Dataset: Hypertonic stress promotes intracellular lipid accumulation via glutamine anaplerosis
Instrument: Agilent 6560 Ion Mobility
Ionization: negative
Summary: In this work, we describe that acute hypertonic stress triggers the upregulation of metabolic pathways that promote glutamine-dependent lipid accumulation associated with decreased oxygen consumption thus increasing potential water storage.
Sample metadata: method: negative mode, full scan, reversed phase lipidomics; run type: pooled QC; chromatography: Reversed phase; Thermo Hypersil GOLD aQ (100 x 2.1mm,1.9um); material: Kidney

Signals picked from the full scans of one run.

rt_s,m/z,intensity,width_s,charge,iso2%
30,321.007,7.7e3,44,-,-
37,381.337,1.1e4,14,1,-
51,273.010,7.7e3,17,-,-
53,994.935,8.1e3,23,-,-
55,355.011,7.7e3,10,-,-
60,369.003,8.5e3,53,-,-
60,359.001,8.1e3,18,-,-
62,241.008,9.1e3,60,-,-
66,200.056,1.9e4,6,-,-
66,334.076,1.8e4,5,-,-
66,350.071,1.3e4,5,-,-
66,319.066,1.3e4,5,-,-
66,311.048,1.2e4,5,-,-
66,335.062,9.3e3,6,-,-
67,181.991,2.4e4,8,-,-
67,110.025,1.9e4,6,-,-
67,151.050,1.4e4,7,-,-
67,133.015,1.2e4,7,-,-
67,248.055,8.8e3,6,-,-
68,125.035,2.1e4,7,-,-
68,164.039,1.6e4,6,-,-
68,130.087,1.6e4,7,-,-
68,491.159,1.4e4,6,-,-
68,232.059,1.3e4,7,-,-
68,271.070,9.6e3,7,-,-
68,198.075,9.5e3,7,-,-
68,341.115,9.4e3,6,-,-
68,111.020,7.7e3,8,-,-
69,214.049,1.0e4,9,-,-
69,118.051,8.4e3,4,-,-
69,383.166,7.7e3,9,-,-
70,147.045,2.0e4,6,-,-
70,172.121,1.5e4,7,-,-
70,357.108,1.3e4,5,-,-
70,186.113,1.1e4,8,-,-
70,187.077,1.0e4,4,-,-
70,189.058,9.3e3,7,-,-
70,215.092,8.3e3,14,-,-
71,339.100,1.6e4,6,-,-
71,203.034,1.1e4,5,-,-
71,200.129,8.5e3,6,-,-
71,202.041,7.7e3,4,-,-
72,165.021,1.1e4,12,-,-
72,173.082,1.0e4,9,-,-
72,307.175,9.2e3,4,-,-
72,159.066,8.2e3,13,-,-
73,227.092,1.4e4,7,-,-
73,171.066,8.5e3,12,-,-
73,273.134,8.2e3,33,-,-
74,167.107,1.8e4,8,-,-
74,201.113,9.2e3,10,-,-
74,171.102,8.4e3,13,-,-
75,211.097,1.7e4,9,-,-
77,313.166,1.3e4,8,-,-
78,195.139,2.1e4,8,-,-
78,369.228,1.8e4,10,1,-
78,341.162,1.4e4,11,1,-
78,215.129,1.1e4,14,-,-
78,308.999,9.5e3,9,-,-
78,177.055,9.0e3,15,-,-
79,239.129,1.4e4,9,-,-
79,209.003,7.9e3,40,-,-
79,268.999,7.6e3,8,-,-
80,229.145,9.8e3,13,-,-
81,204.991,8.9e3,35,-,-
81,279.160,7.9e3,13,-,-
81,497.167,7.7e3,11,-,-
82,383.011,9.1e3,28,-,-
83,433.012,9.5e3,29,-,-
83,373.187,9.1e3,8,-,-
83,281.001,8.4e3,27,-,-
84,420.250,9.8e3,8,1,-
84,295.155,9.6e3,10,-,-
84,319.002,8.7e3,37,-,-
84,369.003,8.0e3,17,-,-
85,315.196,2.3e4,9,1,-
85,243.161,1.2e4,8,-,-
85,341.004,1.1e4,35,-,-
85,270.207,1.0e4,7,-,-
85,351.217,9.5e3,14,-,-
86,209.154,1.7e4,9,-,-
86,236.997,9.2e3,36,-,-
86,193.087,8.9e3,7,-,-
86,455.015,7.9e3,19,-,-
86,333.009,7.7e3,31,-,-
87,283.110,2.3e4,6,1,-
87,315.137,1.6e4,8,-,-
87,162.983,9.2e3,35,-,-
87,391.005,8.7e3,21,-,-
87,401.007,8.6e3,27,-,-
87,415.016,7.8e3,25,-,-
87,353.007,7.6e3,30,-,-
88,194.989,1.2e4,38,-,-
88,351.007,9.0e3,34,-,-
89,207.139,1.4e4,10,-,-
89,311.162,8.8e3,10,-,-
89,355.011,8.4e3,10,-,-
89,437.017,8.2e3,33,-,-
90,269.002,9.0e3,34,-,-
90,273.011,8.9e3,34,-,-
